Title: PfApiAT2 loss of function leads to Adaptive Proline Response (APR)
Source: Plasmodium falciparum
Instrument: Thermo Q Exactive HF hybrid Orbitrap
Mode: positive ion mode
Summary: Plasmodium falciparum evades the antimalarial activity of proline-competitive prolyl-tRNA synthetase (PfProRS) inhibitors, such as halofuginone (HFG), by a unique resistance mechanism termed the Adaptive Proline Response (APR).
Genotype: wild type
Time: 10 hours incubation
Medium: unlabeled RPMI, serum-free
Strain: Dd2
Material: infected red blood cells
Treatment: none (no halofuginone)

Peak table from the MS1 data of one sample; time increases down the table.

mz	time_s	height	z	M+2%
288.289	515	3.0e5	-	-
203.102	516	1.4e6	1	-
147.076	516	4.6e5	-	-
270.069	516	4.2e5	-	-
124.087	516	2.6e6	-	-
163.123	516	5.4e5	-	-
186.213	516	5.0e5	-	-
144.982	516	8.3e5	-	-
173.092	517	2.6e6	1	-
298.154	517	3.4e5	1	-
248.087	517	1.7e6	-	-
112.051	518	4.2e5	-	-
102.128	518	2.6e6	-	-
144.982	518	9.1e5	-	-
440.138	519	3.4e5	1	-
128.019	519	9.8e5	-	-
143.959	519	7.5e5	-	-
163.133	519	1.9e6	-	-
255.100	519	7.1e5	1	-
123.081	519	6.6e5	-	-
276.155	519	5.0e5	1	-
186.230	519	4.8e5	-	-
143.154	519	3.7e5	-	-
184.986	520	1.5e6	-	-
186.981	520	5.5e5	-	-
262.164	520	4.6e5	1	-
140.996	520	4.4e5	-	-
75.100	520	1.1e6	-	-
145.954	520	3.0e5	-	-
262.128	520	1.9e6	-	-
239.106	520	1.4e6	-	-
139.988	520	4.4e5	-	-
359.155	520	4.3e5	1	-
261.088	520	3.0e5	-	-
143.959	521	7.1e5	-	-
161.969	521	4.3e5	-	-
214.079	522	4.1e5	-	-
112.006	523	1.9e6	-	-
210.196	523	9.9e5	1	-
202.144	523	2.9e5	-	-
94.045	524	1.7e6	-	-
124.087	524	2.2e6	-	-
223.989	524	2.1e6	1	23
192.062	524	1.2e6	1	-
82.014	524	1.2e6	-	-
207.985	524	4.6e5	1	-
161.980	524	4.2e5	-	-
200.973	524	3.2e5	-	-
301.150	524	3.1e5	1	-
412.710	524	2.9e5	2	-
102.128	524	2.5e6	-	-
82.537	524	1.7e6	-	-
203.007	524	1.5e6	-	-
268.960	524	1.1e6	-	-
100.112	524	2.9e5	-	-
94.045	524	2.2e6	-	-
111.010	524	2.1e6	1	6
146.030	524	1.6e6	1	17
171.043	524	4.9e5	-	-
95.044	524	3.5e5	-	-
355.979	524	3.0e5	-	-
291.976	525	5.7e5	1	78
82.537	525	1.7e6	-	-
123.041	525	6.2e5	1	16
100.024	525	5.7e5	-	-
129.066	525	3.9e5	-	-
286.958	525	3.5e5	-	-
129.020	525	2.7e6	-	-
179.990	525	1.2e6	-	-
218.983	525	4.3e5	-	-
83.060	525	4.3e5	-	-
153.039	525	3.8e5	-	-
83.536	525	3.2e5	-	-
102.128	525	2.0e6	-	-
172.133	525	1.1e6	1	-
176.128	525	9.4e5	1	-
146.117	526	1.4e6	-	-
316.986	526	3.0e5	-	-
129.020	526	2.4e6	-	-
163.133	526	1.5e6	-	-
170.046	527	3.5e5	1	-
82.014	527	8.6e5	-	-
85.028	528	4.2e5	-	-
140.961	528	3.7e5	-	-
181.988	528	3.2e5	-	-
256.639	528	1.6e6	2	-
206.127	528	1.1e6	1	-
196.181	528	5.5e5	1	-
145.049	529	7.1e5	1	-
226.105	529	8.3e5	1	-
205.120	529	5.8e5	-	-
186.213	529	5.1e5	-	-
384.187	529	3.1e5	-	-
247.634	529	3.3e5	-	-
186.214	530	4.6e5	-	-
231.097	530	3.4e5	-	-
404.213	530	7.1e5	1	-
102.128	531	2.2e6	-	-
118.086	531	1.6e6	-	-
118.065	531	8.5e5	-	-
149.023	531	3.0e5	-	-
262.164	532	2.6e6	1	-
102.128	532	2.3e6	-	-
353.219	532	6.6e5	1	-
142.948	532	3.5e5	-	-
125.986	532	1.8e6	-	-
186.230	532	4.0e5	-	-
118.086	533	2.6e6	-	-
124.087	533	1.3e6	-	-
143.997	534	1.1e6	-	-
252.095	534	8.6e5	1	-
128.019	534	2.1e6	-	-
368.228	534	4.2e5	1	-
110.009	534	1.6e6	-	-
186.230	535	4.1e5	-	-
214.100	535	4.0e5	-	-
104.107	535	2.3e6	-	-
143.997	535	1.8e6	-	-
244.129	535	1.2e6	-	-
84.960	535	2.8e6	-	-
193.974	537	3.2e5	-	-
122.547	538	4.0e5	-	-
163.133	538	1.9e6	-	-
248.149	539	1.1e6	1	-
177.958	539	6.0e5	-	-
214.917	539	4.3e5	-	-
232.928	539	4.1e5	-	-
143.997	539	2.8e6	-	-
124.087	539	1.4e6	-	-
184.094	539	1.2e6	-	-
195.968	539	5.1e5	-	-
111.039	539	3.7e5	-	-
163.109	539	7.0e5	-	-
200.068	539	3.1e5	-	-
185.023	540	5.2e5	-	-
218.984	540	4.3e5	-	-
126.990	540	3.7e5	-	-
152.947	540	6.5e5	-	-
186.213	540	4.8e5	-	-
102.034	540	4.0e5	-	-
187.218	540	2.9e5	-	-
213.123	540	9.6e5	-	-
102.128	540	2.4e6	-	-
124.087	541	1.4e6	-	-
131.118	541	2.2e6	-	-
119.090	541	1.7e6	-	-
142.026	542	1.4e6	-	-
143.997	542	2.5e6	-	-
118.065	542	8.3e5	-	-
208.039	542	4.6e5	-	-
138.055	542	3.8e5	-	-
124.087	542	1.3e6	-	-
189.135	542	7.8e5	-	-
485.199	542	6.4e5	1	-
186.230	542	4.9e5	-	-
142.026	543	1.6e6	-	-
104.107	544	2.2e6	-	-
75.100	544	1.0e6	-	-
214.080	544	3.9e5	-	-
214.081	544	3.6e5	-	-
102.128	545	2.3e6	-	-
83.060	545	3.8e5	-	-
186.213	545	4.7e5	-	-
186.214	547	4.7e5	-	-
107.070	547	4.4e5	-	-
186.215	547	3.7e5	-	-
156.042	547	1.9e6	1	-
309.137	547	7.0e5	1	-
206.140	547	3.0e5	-	-
257.147	547	1.2e6	1	-
188.074	547	4.4e5	-	-
303.300	547	3.2e5	-	-
235.165	548	4.2e5	-	-
164.008	548	4.9e5	-	-
142.026	549	2.2e6	-	-
265.177	549	1.1e6	-	-
255.145	550	3.4e5	-	-
104.107	551	2.1e6	-	-
186.213	551	4.9e5	-	-
142.026	552	2.1e6	-	-
375.223	554	1.2e6	1	-
162.112	554	2.6e6	-	-
102.128	556	2.4e6	-	-
186.230	556	4.9e5	-	-
335.063	556	2.9e5	-	-
143.997	556	1.1e6	-	-
186.215	557	4.6e5	-	-
292.197	558	1.9e6	-	-
157.170	558	6.9e5	1	-
149.023	558	3.1e5	-	-
179.090	559	4.0e5	-	-
213.075	559	3.5e5	-	-
349.230	559	2.9e6	1	-
102.128	559	2.6e6	-	-
163.133	559	2.1e6	-	-
130.097	559	1.3e6	-	-
131.129	559	6.7e5	-	-
70.065	559	4.2e5	-	-
219.082	559	3.3e5	-	-
371.212	559	3.0e5	-	-
158.092	559	1.6e6	1	-
118.065	559	8.8e5	-	-
157.108	559	4.1e5	-	-
177.122	560	8.8e5	-	-
324.059	560	5.7e5	-	-
83.060	560	4.0e5	-	-
214.081	560	5.2e5	-	-
333.063	561	5.6e5	-	-
447.067	561	2.9e5	-	-
110.071	561	8.3e5	-	-
665.119	562	1.8e6	-	-
332.561	562	2.1e6	-	-
200.128	562	3.0e5	-	-
318.213	563	2.5e6	1	-
686.097	563	6.7e5	-	-
666.121	563	4.3e5	1	-
542.068	563	4.3e5	1	-
132.102	563	1.1e6	-	-
279.154	563	8.0e5	1	-
336.047	563	3.7e5	-	-
260.196	563	3.5e5	-	-
182.058	563	4.2e5	-	-
166.084	564	1.1e6	-	-
115.087	564	4.8e5	-	-
72.081	564	2.9e5	-	-
102.128	565	2.2e6	-	-
147.076	565	4.9e5	-	-
511.761	565	3.8e5	-	-
203.150	565	3.3e5	-	-
125.986	565	2.6e6	-	-
374.239	565	2.9e5	-	-
70.065	566	4.9e5	-	-
186.214	566	4.9e5	-	-
251.096	566	2.9e5	-	-
178.058	566	1.7e6	1	-
125.986	566	2.9e6	-	-
115.087	566	1.7e6	-	-
157.074	566	5.3e5	1	-
186.230	566	4.3e5	-	-
490.250	566	4.2e5	1	-
102.128	566	2.0e6	-	-
89.107	567	1.3e6	-	-
103.123	567	5.8e5	-	-
124.087	568	9.2e5	-	-
102.128	568	2.1e6	-	-
104.107	568	1.3e6	-	-
118.065	568	8.5e5	-	-
186.213	569	4.6e5	-	-
83.060	569	4.0e5	-	-
86.096	569	2.4e6	-	-
102.128	569	2.4e6	-	-
70.065	569	3.1e5	-	-
103.123	570	2.0e6	1	-
146.165	570	1.4e6	-	-
227.114	570	1.9e6	1	-
84.081	570	6.3e5	-	-
112.051	570	4.7e5	-	-
186.215	570	3.5e5	-	-
308.064	570	3.4e5	-	-
417.197	571	1.6e6	1	-
190.138	571	3.4e5	-	-
148.116	572	2.8e6	1	-
84.081	572	1.8e6	1	-
110.071	572	2.4e6	-	-
116.071	572	1.9e6	-	-
146.165	572	1.7e6	-	-
186.231	572	3.8e5	-	-
73.084	573	2.6e6	-	-
133.097	573	1.3e6	-	-
118.065	573	9.0e5	-	-
255.145	573	1.8e6	1	-
129.102	573	1.7e6	1	-
148.110	573	5.5e5	-	-
231.065	573	4.2e5	-	-
291.155	573	3.4e5	-	-
169.094	573	2.3e6	1	-
331.147	574	2.0e6	1	-
191.076	574	7.7e5	-	-
347.121	574	6.6e5	-	-
204.134	574	4.9e5	-	-
384.187	575	2.9e6	-	-
268.163	575	3.2e5	1	-
385.191	575	5.3e5	-	-
372.141	576	2.9e5	-	-
110.071	577	1.4e6	-	-
104.107	577	1.2e6	-	-
186.213	577	4.6e5	-	-
235.080	577	2.2e6	-	-
251.054	577	5.5e5	-	-
125.986	579	2.0e6	-	-
186.213	579	5.0e5	-	-
203.150	579	4.6e5	1	-
186.230	580	4.8e5	-	-
203.139	580	5.3e5	-	-
124.087	581	8.9e5	-	-
319.072	581	7.6e5	-	-
110.072	581	4.5e5	-	-
215.089	582	2.9e5	-	-
298.150	582	7.0e5	1	-
123.056	582	2.8e6	-	-
141.066	582	4.2e5	-	-
124.087	583	8.4e5	-	-
118.086	583	2.9e6	-	-
272.106	584	3.0e5	-	-
142.026	584	9.1e5	-	-
163.133	585	2.0e6	-	-
124.087	585	9.3e5	-	-
186.230	585	5.2e5	-	-
144.102	585	2.6e6	1	-
142.948	585	3.2e5	-	-
89.107	586	1.4e6	-	-
84.960	586	6.8e5	-	-
234.145	586	4.8e5	1	-
123.056	586	2.5e6	-	-
75.100	587	1.1e6	-	-
125.986	587	1.7e6	-	-
123.056	588	2.9e6	-	-
142.026	588	9.2e5	-	-
125.986	590	1.6e6	-	-
215.089	590	3.1e5	-	-
100.112	590	3.0e5	-	-
102.128	591	2.3e6	-	-
125.986	591	1.6e6	-	-
186.213	591	5.2e5	-	-
161.128	591	1.2e6	1	-
102.128	592	2.0e6	-	-
118.065	592	8.5e5	-	-
125.986	592	1.5e6	-	-
123.069	592	3.3e5	-	-
163.133	594	1.9e6	-	-
266.109	594	8.6e5	-	-
125.986	594	1.7e6	-	-
75.100	594	1.0e6	-	-
104.107	594	9.3e5	-	-
267.118	594	5.7e5	-	-
267.127	594	3.0e5	-	-
251.629	594	4.8e5	2	-
204.134	594	4.0e5	-	-
186.213	595	5.3e5	-	-
102.128	595	2.2e6	-	-
123.056	595	2.0e6	-	-
219.134	595	6.5e5	1	-
196.169	596	1.8e6	-	-
262.139	596	1.6e6	-	-
72.081	596	2.0e6	-	-
141.958	596	8.1e5	-	-
186.213	596	5.7e5	-	-
186.214	596	5.6e5	-	-
189.173	596	4.5e5	-	-
376.255	596	4.1e5	-	-
102.128	596	2.1e6	-	-
239.139	597	7.9e5	1	-
75.100	598	9.7e5	-	-
72.081	598	1.7e6	-	-
262.645	599	6.1e5	-	-
102.128	599	2.1e6	-	-
118.086	599	2.0e6	-	-
275.207	600	8.5e5	1	-
186.230	600	5.4e5	-	-
72.081	601	1.7e6	-	-
75.100	601	1.0e6	-	-
171.149	601	1.2e6	1	-
277.158	601	3.4e5	2	-
362.758	601	3.7e5	2	-
125.986	602	1.5e6	-	-
75.100	602	1.0e6	-	-
72.081	603	1.6e6	-	-
200.176	603	8.3e5	-	-
102.128	603	2.2e6	-	-
118.065	604	7.6e5	-	-
104.107	604	6.7e5	-	-
72.081	605	1.4e6	-	-
446.260	605	3.0e5	1	-
118.086	605	2.2e6	-	-
75.100	605	1.1e6	-	-
223.634	605	8.7e5	2	-
89.107	605	3.9e5	-	-
286.105	605	3.7e5	1	-
242.158	606	4.1e5	-	-
163.133	607	1.9e6	-	-
122.072	607	3.0e5	-	-
124.087	607	7.7e5	-	-
186.214	607	5.5e5	-	-
244.111	607	3.4e5	-	-
142.026	607	5.9e5	-	-
272.171	608	1.1e6	1	-
141.958	608	6.2e5	-	-
102.128	609	2.0e6	-	-
324.212	609	8.3e5	-	-
136.589	609	3.7e5	-	-
104.107	609	6.8e5	-	-
124.087	609	7.1e5	-	-
124.087	610	7.1e5	-	-
146.165	610	1.9e6	-	-
125.986	611	1.4e6	-	-
75.100	612	1.1e6	-	-
257.197	612	4.6e5	-	-
72.081	612	1.1e6	-	-
104.107	613	7.3e5	-	-
118.086	613	2.3e6	-	-
